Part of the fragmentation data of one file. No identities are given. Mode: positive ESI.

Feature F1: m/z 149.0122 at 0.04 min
strong (>30%): 84.960
medium (5-30%): 65.039 102.971 120.981 121.029
weak (<5%): 56.966 93.071 105.963 107.086 121.102

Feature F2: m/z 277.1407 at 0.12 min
strong (>30%): 277.141
medium (5-30%): 62.983 118.972 126.975 170.964 212.956 235.169 240.969 258.980 262.929
weak (<5%): 187.198 245.019 264.254 272.087

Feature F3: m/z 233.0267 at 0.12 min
strong (>30%): 233.027
medium (5-30%): 56.966 70.981 84.960 147.033 165.044 189.017 205.012 205.075 219.028 223.085
weak (<5%): 204.958 215.017 219.018

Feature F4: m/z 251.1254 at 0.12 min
strong (>30%): 251.126
medium (5-30%): 98.985 193.085 206.981
weak (<5%): 84.960 86.097 94.918 103.849 104.930 114.994 154.150 217.104 222.995

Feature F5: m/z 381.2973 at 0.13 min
strong (>30%): 381.298
medium (5-30%): 51.019 58.055 76.077 80.907 84.028 104.115 126.855 153.110 157.105 207.006 284.297 303.077

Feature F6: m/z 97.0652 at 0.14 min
strong (>30%): 56.943 72.938 97.065
medium (5-30%): 55.935 69.071 79.055 90.948
weak (<5%): 55.055 55.946 67.055

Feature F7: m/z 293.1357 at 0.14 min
strong (>30%): 293.136
medium (5-30%): 123.081 265.323
weak (<5%): 65.005 69.069 83.972 84.023 85.095 92.009 94.931 100.029 117.074 179.069 194.900

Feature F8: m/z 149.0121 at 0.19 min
strong (>30%): 84.960
medium (5-30%): 102.971 105.963 120.981 121.029
weak (<5%): 56.966 65.039 93.034 105.935 121.102 136.958

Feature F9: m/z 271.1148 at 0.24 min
strong (>30%): 123.042 186.222 197.079 271.115
medium (5-30%): 84.961 140.960 142.975 146.031 154.144 176.888 213.755 243.054 260.933 268.063

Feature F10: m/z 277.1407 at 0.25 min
strong (>30%): 277.141
medium (5-30%): 203.104 219.099 262.930
weak (<5%): 53.907 55.069 67.884 70.034 176.009 203.080 241.182 250.134 257.183

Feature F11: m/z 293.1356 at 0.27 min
strong (>30%): 293.136
medium (5-30%): 123.042
weak (<5%): 81.982 227.186 261.146

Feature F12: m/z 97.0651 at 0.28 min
strong (>30%): 56.943 72.938 97.065
medium (5-30%): 55.935 55.946 69.071 79.055 90.948
weak (<5%): 55.019 55.055 56.966 69.034

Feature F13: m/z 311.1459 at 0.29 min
strong (>30%): 311.147
medium (5-30%): 79.938 123.042 137.057 165.216 181.084 232.759 237.111 244.087 253.104 279.121

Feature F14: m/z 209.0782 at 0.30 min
strong (>30%): 209.079
weak (<5%): 57.071 70.983 84.960 86.097 95.086 103.030 106.138 123.081 149.060 151.076 178.147 191.068 198.995

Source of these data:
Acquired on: Q Exactive
Preparation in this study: Chemical standards in a 96-well plate, analysed by LC-MS/MS on a Q Exactive, positive mode (p).
Method: Q Exactive, positive mode, LC-MS/MS
Run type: standard
Study: MSMS-Chooser - GNPS00006
Accession: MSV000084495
